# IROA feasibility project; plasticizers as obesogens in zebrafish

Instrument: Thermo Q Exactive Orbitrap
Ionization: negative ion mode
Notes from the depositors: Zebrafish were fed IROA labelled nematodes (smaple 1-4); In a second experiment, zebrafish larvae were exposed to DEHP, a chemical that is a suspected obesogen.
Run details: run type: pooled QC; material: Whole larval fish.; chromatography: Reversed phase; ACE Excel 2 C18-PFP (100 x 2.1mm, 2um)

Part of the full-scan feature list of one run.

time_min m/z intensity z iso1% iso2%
0.63 224.963 3.0e5 - - -
0.63 582.884 3.0e5 1 12 -
0.63 498.915 2.9e5 1 22 18
0.63 566.901 2.7e5 1 23 16
0.63 268.952 1.9e5 - - -
0.63 128.981 1.7e5 - - -
0.63 634.889 1.6e5 1 29 19
0.63 702.879 8.9e4 - - -
0.63 770.871 6.6e4 - - -
0.63 290.935 3.5e5 - - -
0.63 84.990 3.2e5 - - -
0.63 382.921 3.0e5 - - -
0.63 648.878 2.2e5 - - -
0.63 358.922 1.9e5 - - -
0.63 650.871 1.9e5 - - -
0.63 718.861 1.5e5 - - -
0.63 786.846 1.3e5 - - -
0.63 584.867 1.0e5 1 28 -
0.63 178.957 9.5e4 - - -
0.63 854.830 8.3e4 - - -
0.63 720.847 7.7e4 - - -
0.63 788.839 7.6e4 - - -
0.63 721.865 6.3e4 - - -
0.64 334.924 2.5e5 1 8 -
0.64 518.896 2.4e5 - - -
0.64 448.891 1.3e5 - - -
0.64 858.837 8.1e4 1 38 -
0.64 652.859 6.9e4 - - -
0.64 558.880 6.3e4 - - -
0.64 755.856 6.3e4 - - -
0.64 208.937 1.4e5 - - -
0.64 516.876 1.2e5 - - -
0.64 458.880 3.6e5 - - -
0.64 380.903 1.7e5 - - -
0.64 722.861 1.3e5 - - -
0.64 98.955 1.1e5 - - -
0.64 474.854 9.9e4 - - -
0.64 934.797 9.3e4 - - -
0.65 792.857 5.0e5 - - -
0.65 740.848 5.0e5 - - -
0.65 390.892 4.4e5 - - -
0.65 450.907 3.0e5 1 14 -
0.65 860.845 3.0e5 1 13 -
0.65 876.826 2.9e5 - - -
0.65 526.867 2.7e5 - - -
0.65 594.855 2.2e5 - - -
0.65 586.880 1.9e5 - - -
0.65 766.857 1.8e5 1 27 -
0.65 662.842 1.7e5 - - -
0.65 834.846 1.6e5 - - -
0.65 928.841 1.6e5 - - -
0.65 730.833 1.5e5 - - -
0.65 800.853 1.5e5 - - -
0.65 868.836 1.4e5 - - -
0.65 758.871 1.4e5 - - -
0.65 732.864 1.4e5 - - -
0.65 270.891 1.3e5 - - -
0.65 902.832 1.2e5 - - -
0.65 406.865 1.2e5 - - -
0.65 232.935 1.1e5 - - -
0.65 774.843 1.1e5 - - -
0.65 338.878 9.6e4 - - -
0.65 690.884 9.1e4 - - -
0.65 882.776 9.1e4 - - -
0.65 542.839 8.5e4 - - -
0.65 746.802 8.4e4 - - -
0.65 670.844 8.2e4 - - -
0.65 814.791 8.2e4 - - -
0.65 446.875 7.8e4 - - -
0.65 602.854 7.6e4 - - -
0.65 534.867 7.3e4 - - -
0.65 735.834 6.7e4 - - -
0.65 950.763 6.6e4 - - -
0.65 789.848 6.5e4 - - -
0.65 742.850 6.5e4 - - -
0.65 970.818 6.4e4 - - -
0.65 808.837 4.0e5 - - -
0.65 484.871 1.9e5 - - -
0.65 944.815 1.6e5 - - -
0.65 620.845 1.6e5 - - -
0.65 552.860 1.6e5 - - -
0.65 688.835 1.5e5 - - -
0.65 196.947 1.4e5 - - -
0.65 698.867 1.4e5 - - -
0.65 330.907 1.3e5 - - -
0.65 756.820 1.3e5 - - -
0.65 262.919 1.3e5 - - -
0.65 842.832 1.1e5 - - -
0.65 610.827 1.0e5 - - -
0.65 466.880 8.8e4 - - -
0.65 678.811 8.6e4 - - -
0.65 826.859 8.4e4 - - -
0.65 416.882 6.9e4 - - -
0.65 113.981 6.7e4 - - -
0.65 761.844 6.6e4 - - -
0.65 155.991 6.6e4 - - -
0.65 646.858 3.6e5 - - -
0.65 782.834 1.9e5 - - -
0.65 348.894 1.2e5 - - -
0.65 164.957 1.0e5 - - -
0.65 716.846 9.6e4 - - -
0.65 784.832 9.1e4 - - -
0.65 852.815 7.1e4 - - -
0.66 444.892 4.8e5 - - -
0.66 568.840 4.0e5 - - -
0.66 390.881 3.7e5 - - -
0.66 512.878 3.1e5 - - -
0.66 304.904 3.0e5 - - -
0.66 580.866 2.4e5 - - -
0.66 584.816 2.4e5 - - -
0.66 324.890 2.1e5 - - -
0.66 704.817 1.9e5 - - -
0.66 236.916 1.9e5 - - -
0.66 352.912 1.6e5 - - -
0.66 596.842 1.2e5 - - -
0.66 280.907 7.4e4 - - -
0.66 500.855 5.3e5 - - -
0.66 434.861 5.3e5 - - -
0.66 322.891 4.4e5 - - -
0.66 490.823 4.3e5 - - -
0.66 492.820 4.2e5 - - -
0.66 254.905 3.1e5 - - -
0.66 380.850 3.1e5 - - -
0.66 550.778 2.6e5 - - -
0.66 382.849 1.9e5 - - -
0.66 148.944 1.8e5 - - -
0.66 426.830 1.7e5 - - -
0.66 256.902 1.6e5 - - -
0.66 294.874 1.5e5 - - -
0.66 284.925 1.4e5 - - -
0.66 422.839 5.1e5 - - -
0.66 424.833 4.6e5 - - -
0.66 414.804 4.5e5 - - -
0.66 312.864 4.0e5 - - -
0.66 482.791 3.3e5 - - -
0.66 232.896 3.2e5 - - -
0.66 314.861 3.2e5 - - -
0.66 300.884 3.1e5 - - -
0.66 358.843 2.9e5 - - -
0.66 540.752 2.9e5 - - -
0.66 480.795 2.6e5 - - -
0.66 598.706 2.0e5 - - -
0.66 484.788 2.0e5 - - -
0.66 438.810 2.0e5 - - -
0.66 498.767 2.0e5 - - -
0.66 440.808 1.8e5 - - -
0.66 538.754 1.7e5 - - -
0.66 616.679 1.5e5 - - -
0.66 556.724 1.5e5 - - -
0.66 542.749 1.4e5 - - -
0.66 596.711 1.4e5 - - -
0.66 496.771 1.3e5 - - -
0.66 558.720 1.2e5 - - -
0.66 554.727 1.0e5 - - -
0.66 534.715 8.2e4 - - -
0.67 412.807 3.9e5 - - -
0.67 472.763 3.7e5 - - -
0.67 530.721 2.7e5 - - -
0.67 372.820 2.7e5 - - -
0.67 474.761 2.5e5 - - -
0.67 470.766 2.5e5 - - -
0.67 590.674 2.4e5 - - -
0.67 370.824 2.4e5 - - -
0.67 588.678 2.4e5 - - -
0.67 416.801 2.4e5 - - -
0.67 614.685 2.1e5 - - -
0.67 606.649 2.0e5 - - -
0.67 532.721 2.0e5 - - -
0.67 428.780 2.0e5 - - -
0.67 490.735 1.9e5 - - -
0.67 486.739 1.6e5 - - -
0.67 548.692 1.5e5 - - -
0.67 218.934 1.5e5 - - -
0.67 432.774 1.4e5 - - -
0.67 592.674 1.1e5 - - -
0.67 544.698 1.0e5 - - -
0.67 674.638 9.2e4 - - -
0.67 292.853 8.7e4 - - -
0.67 232.915 7.7e4 - - -
0.67 404.776 4.7e5 - - -
0.67 348.813 4.7e5 - - -
0.67 462.737 4.1e5 - - -
0.67 406.772 3.3e5 - - -
0.67 216.937 3.1e5 - - -
0.67 402.779 2.9e5 - - -
0.67 522.689 2.7e5 - - -
0.67 580.646 2.6e5 - - -
0.67 520.695 2.6e5 - - -
0.67 546.697 2.0e5 - - -
0.67 604.654 1.8e5 - - -
0.67 598.624 1.8e5 - - -
0.67 466.727 1.7e5 - - -
0.67 582.646 1.5e5 - - -
0.67 638.606 1.4e5 - - -
0.67 524.689 1.3e5 - - -
0.67 350.811 1.3e5 - - -
0.67 608.649 1.2e5 - - -
0.67 636.606 1.2e5 - - -
0.67 528.726 1.1e5 - - -
0.67 408.769 1.1e5 - - -
